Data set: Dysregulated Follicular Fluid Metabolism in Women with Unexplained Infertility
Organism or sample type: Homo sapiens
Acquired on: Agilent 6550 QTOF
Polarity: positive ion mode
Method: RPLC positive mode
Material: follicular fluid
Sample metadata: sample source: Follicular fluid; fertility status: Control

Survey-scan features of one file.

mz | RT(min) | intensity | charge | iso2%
195.0328 | 20.51 | 7.9e2 | - | -
111.0082 | 20.51 | 6.1e2 | - | -
174.0728 | 20.51 | 5.4e2 | - | -
155.0659 | 20.51 | 4.6e2 | - | -
281.0905 | 20.51 | 4.5e2 | - | -
103.9537 | 20.51 | 4.4e2 | - | -
223.0897 | 20.51 | 3.8e2 | - | -
160.0018 | 20.51 | 3.4e2 | - | -
362.6964 | 20.51 | 3.3e2 | - | -
165.0619 | 20.53 | 6.4e2 | - | -
240.0790 | 20.53 | 6.0e2 | - | -
101.0808 | 20.53 | 5.0e2 | - | -
219.0951 | 20.53 | 5.0e2 | - | -
182.0724 | 20.53 | 4.7e2 | - | -
111.9665 | 20.53 | 3.6e2 | - | -
334.9452 | 20.53 | 3.4e2 | - | -
275.9783 | 20.53 | 3.3e2 | - | -
426.6719 | 20.55 | 6.5e2 | - | -
133.0993 | 20.55 | 5.7e2 | - | -
237.0600 | 20.55 | 5.6e2 | - | -
107.0245 | 20.55 | 5.0e2 | - | -
199.9747 | 20.55 | 3.9e2 | - | -
158.0170 | 20.56 | 6.0e2 | - | -
128.9486 | 20.56 | 5.9e2 | - | -
106.0639 | 20.56 | 5.2e2 | - | -
252.7976 | 20.56 | 4.9e2 | - | -
300.9604 | 20.56 | 3.7e2 | - | -
219.1124 | 20.56 | 3.7e2 | - | -
198.0504 | 20.56 | 3.6e2 | - | -
183.0989 | 20.60 | 5.0e2 | - | -
143.0674 | 20.60 | 4.8e2 | - | -
190.1222 | 20.60 | 4.5e2 | - | -
378.9357 | 20.60 | 4.4e2 | - | -
174.9514 | 20.60 | 3.9e2 | - | -
150.9821 | 20.60 | 3.4e2 | - | -
201.0703 | 20.65 | 7.9e2 | - | -
114.0595 | 20.65 | 6.5e2 | - | -
231.0814 | 20.65 | 5.7e2 | - | -
117.0681 | 20.65 | 5.6e2 | - | -
131.9843 | 20.65 | 5.2e2 | - | -
143.9570 | 20.65 | 5.2e2 | - | -
235.0686 | 20.65 | 4.2e2 | - | -
215.0162 | 20.65 | 4.1e2 | - | -
285.0541 | 20.65 | 3.9e2 | - | -
141.0370 | 20.69 | 9.5e2 | - | -
221.0726 | 20.69 | 5.7e2 | - | -
255.1547 | 20.69 | 3.8e2 | - | -
129.0530 | 20.73 | 7.8e2 | - | -
200.9962 | 20.73 | 4.8e2 | - | -
281.2435 | 20.73 | 4.7e2 | - | -
197.0761 | 20.73 | 4.6e2 | - | -
478.6116 | 20.73 | 4.0e2 | - | -
147.9454 | 20.73 | 3.5e2 | - | -
207.0956 | 20.73 | 3.2e2 | - | -
300.2847 | 20.74 | 4.3e2 | - | -
198.1207 | 20.74 | 4.2e2 | - | -
128.0566 | 20.76 | 9.3e2 | - | -
167.0675 | 20.76 | 6.5e2 | - | -
161.0115 | 20.76 | 5.6e2 | - | -
131.0484 | 20.76 | 4.2e2 | - | -
269.2429 | 20.76 | 3.7e2 | - | -
258.9652 | 20.80 | 4.7e2 | - | -
255.1028 | 20.80 | 4.2e2 | - | -
160.0013 | 20.80 | 4.0e2 | - | -
297.9961 | 20.80 | 3.7e2 | - | -
175.0869 | 20.80 | 3.5e2 | - | -
138.9613 | 20.84 | 4.3e2 | - | -
223.1278 | 20.84 | 4.3e2 | - | -
362.6960 | 20.84 | 3.9e2 | - | -
127.1102 | 20.84 | 3.1e2 | - | -
312.7714 | 20.86 | 5.3e2 | - | -
188.0659 | 20.90 | 7.6e2 | - | -
101.0229 | 20.90 | 5.4e2 | - | -
227.0128 | 20.90 | 5.2e2 | - | -
170.0683 | 20.90 | 3.4e2 | - | -
242.9198 | 20.90 | 3.1e2 | - | -
197.0282 | 20.94 | 9.3e2 | - | -
203.0492 | 20.94 | 5.2e2 | - | -
120.0992 | 20.94 | 5.0e2 | - | -
322.0432 | 20.94 | 4.6e2 | - | -
241.9528 | 20.94 | 4.1e2 | - | -
148.0016 | 20.94 | 4.0e2 | - | -
133.9694 | 20.96 | 1.0e3 | - | -
120.0514 | 20.96 | 1.0e3 | - | -
111.0079 | 20.96 | 6.5e2 | - | -
216.0238 | 20.96 | 3.6e2 | - | -
284.9276 | 20.96 | 3.5e2 | - | -
204.8850 | 20.96 | 3.4e2 | - | -
105.0425 | 20.96 | 3.2e2 | - | -
241.0082 | 20.96 | 3.2e2 | - | -
189.0331 | 21.00 | 9.7e2 | - | -
157.9724 | 21.00 | 6.6e2 | - | -
923.0033 | 21.00 | 4.9e2 | - | -
189.0647 | 21.00 | 4.3e2 | - | -
258.9255 | 21.00 | 3.8e2 | - | -
259.1110 | 21.00 | 3.5e2 | - | -
102.9683 | 21.04 | 5.4e2 | - | -
109.0264 | 21.04 | 5.1e2 | - | -
317.2381 | 21.04 | 4.9e2 | - | -
182.0616 | 21.04 | 4.3e2 | - | -
